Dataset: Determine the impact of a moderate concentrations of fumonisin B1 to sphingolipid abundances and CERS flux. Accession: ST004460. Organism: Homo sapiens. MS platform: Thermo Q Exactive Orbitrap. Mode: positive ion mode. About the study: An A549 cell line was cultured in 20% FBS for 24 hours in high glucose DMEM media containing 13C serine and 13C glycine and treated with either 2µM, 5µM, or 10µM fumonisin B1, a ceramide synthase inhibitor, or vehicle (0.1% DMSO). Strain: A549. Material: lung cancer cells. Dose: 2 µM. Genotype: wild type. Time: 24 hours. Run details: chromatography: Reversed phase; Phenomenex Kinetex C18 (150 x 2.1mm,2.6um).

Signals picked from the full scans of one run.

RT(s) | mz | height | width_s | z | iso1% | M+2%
665 | 875.565 | 5.6e5 | 5 | - | - | -
665 | 736.585 | 3.7e5 | 5 | - | - | -
665 | 1647.146 | 3.4e5 | 4 | - | - | -
665 | 764.293 | 3.2e5 | 4 | - | - | -
665 | 1743.149 | 3.2e5 | 5 | 1 | 67 | -
665 | 1656.117 | 1.9e5 | 5 | - | - | -
665 | 571.472 | 1.9e5 | 4 | - | - | -
665 | 1818.168 | 1.8e5 | 4 | - | - | -
665 | 931.528 | 1.8e5 | 6 | - | - | -
666 | 759.337 | 1.5e6 | 5 | 1 | 37 | -
666 | 892.591 | 1.1e6 | 5 | 1 | 56 | 18
666 | 1671.142 | 6.1e5 | 5 | 1 | 89 | 52
666 | 728.295 | 4.8e5 | 4 | - | - | -
666 | 1691.115 | 2.7e5 | 8 | - | - | -
666 | 761.202 | 2.5e5 | 3 | - | - | -
666 | 437.435 | 2.4e5 | 4 | - | - | -
666 | 760.201 | 2.3e5 | 6 | - | - | -
666 | 1621.122 | 2.2e5 | 5 | - | - | -
666 | 694.481 | 1.9e5 | 4 | - | - | -
666 | 878.578 | 1.2e6 | 5 | - | - | -
666 | 712.491 | 8.5e5 | 5 | 1 | 45 | -
666 | 868.591 | 6.9e5 | 5 | 1 | 43 | -
666 | 1729.130 | 4.4e5 | 4 | 1 | 49 | -
666 | 760.265 | 3.8e5 | 4 | - | - | -
666 | 1670.140 | 3.5e5 | 8 | - | - | -
666 | 897.547 | 3.2e5 | 4 | - | - | -
666 | 738.543 | 2.9e5 | 7 | - | - | -
666 | 686.510 | 2.9e5 | 6 | - | - | -
666 | 1545.086 | 2.7e5 | 6 | - | - | -
666 | 1643.111 | 2.7e5 | 9 | 1 | 85 | -
666 | 601.519 | 2.4e5 | 3 | - | - | -
666 | 1766.137 | 2.0e5 | 3 | - | - | -
667 | 913.580 | 2.0e6 | 5 | 1 | 69 | 16
667 | 715.575 | 1.6e6 | 5 | 1 | 44 | 17
667 | 688.491 | 1.1e6 | 8 | 1 | 50 | 30
667 | 826.559 | 8.7e5 | 4 | 1 | 59 | -
667 | 838.538 | 8.0e5 | 6 | - | - | -
667 | 750.564 | 5.6e5 | 6 | 1 | 40 | -
667 | 810.526 | 4.8e5 | 7 | 1 | 49 | -
667 | 1666.113 | 4.0e5 | 5 | 1 | 80 | -
667 | 851.564 | 3.2e5 | 5 | 1 | 85 | -
667 | 368.425 | 2.1e5 | 4 | - | - | -
667 | 742.538 | 1.4e6 | 12 | 1 | 58 | -
667 | 935.562 | 1.4e6 | 5 | 1 | 41 | 13
667 | 794.561 | 4.2e5 | 9 | - | - | -
667 | 741.347 | 3.8e5 | 3 | - | - | -
667 | 972.801 | 2.8e5 | 8 | - | - | -
667 | 726.543 | 2.2e5 | 4 | - | - | -
667 | 796.549 | 2.1e5 | 4 | - | - | -
668 | 855.572 | 1.3e6 | 5 | - | - | -
668 | 809.573 | 1.1e6 | 6 | 1 | 25 | -
668 | 724.321 | 7.9e5 | 5 | 1 | 42 | -
668 | 355.284 | 5.9e5 | 4 | - | - | -
668 | 898.776 | 3.9e5 | 17 | - | - | -
668 | 1594.102 | 3.2e5 | 4 | 1 | 105 | 100
668 | 1690.113 | 3.1e5 | 5 | - | - | -
668 | 872.770 | 3.1e5 | 19 | - | - | -
668 | 821.565 | 2.7e5 | 7 | - | - | -
668 | 620.465 | 2.2e5 | 4 | - | - | -
668 | 749.543 | 1.9e5 | 3 | - | - | -
668 | 776.297 | 2.0e6 | 4 | 1 | 29 | -
668 | 776.544 | 1.9e6 | 6 | 1 | 54 | -
668 | 516.426 | 1.4e6 | 5 | 1 | 43 | -
668 | 803.556 | 1.0e6 | 5 | - | - | -
668 | 564.429 | 9.7e5 | 5 | 1 | 32 | -
668 | 827.539 | 2.9e5 | 6 | - | - | -
668 | 334.186 | 2.7e5 | 6 | - | - | -
668 | 547.403 | 2.6e5 | 3 | - | - | -
668 | 1572.119 | 2.4e5 | 4 | - | - | -
668 | 1208.798 | 2.3e5 | 3 | - | - | -
668 | 768.494 | 2.3e5 | 4 | - | - | -
669 | 778.552 | 8.9e5 | 4 | - | - | -
669 | 801.536 | 6.8e5 | 6 | - | - | -
669 | 891.301 | 5.4e5 | 4 | - | - | -
669 | 813.575 | 4.4e5 | 4 | 1 | 33 | -
669 | 923.291 | 3.1e5 | 10 | - | - | -
669 | 827.710 | 2.2e5 | 6 | - | - | -
669 | 1561.121 | 2.1e5 | 4 | - | - | -
669 | 931.851 | 1.8e5 | 5 | - | - | -
669 | 799.529 | 1.5e5 | 4 | - | - | -
669 | 923.638 | 1.5e6 | 5 | 1 | 59 | -
669 | 741.523 | 7.6e5 | 6 | - | - | -
669 | 918.607 | 7.2e5 | 12 | - | - | -
670 | 874.274 | 6.7e5 | 4 | - | - | -
670 | 894.607 | 4.6e5 | 11 | - | - | -
670 | 642.553 | 4.1e5 | 15 | - | - | -
670 | 773.353 | 2.3e5 | 4 | - | - | -
670 | 768.579 | 1.7e6 | 4 | 1 | 34 | -
670 | 790.563 | 1.3e6 | 4 | - | - | -
670 | 691.575 | 9.3e5 | 4 | 1 | 51 | 73
670 | 838.559 | 7.4e5 | 5 | - | - | -
670 | 826.536 | 7.4e5 | 7 | - | - | -
670 | 595.560 | 7.1e5 | 4 | - | - | -
670 | 853.572 | 4.9e5 | 3 | - | - | -
670 | 788.297 | 4.8e5 | 4 | - | - | -
670 | 1481.922 | 4.2e5 | 5 | - | - | -
670 | 589.555 | 3.5e5 | 8 | - | - | -
670 | 1448.069 | 3.2e5 | 5 | - | - | -
670 | 791.307 | 3.0e5 | 6 | - | - | -
670 | 1570.099 | 2.6e5 | 6 | 1 | 84 | -
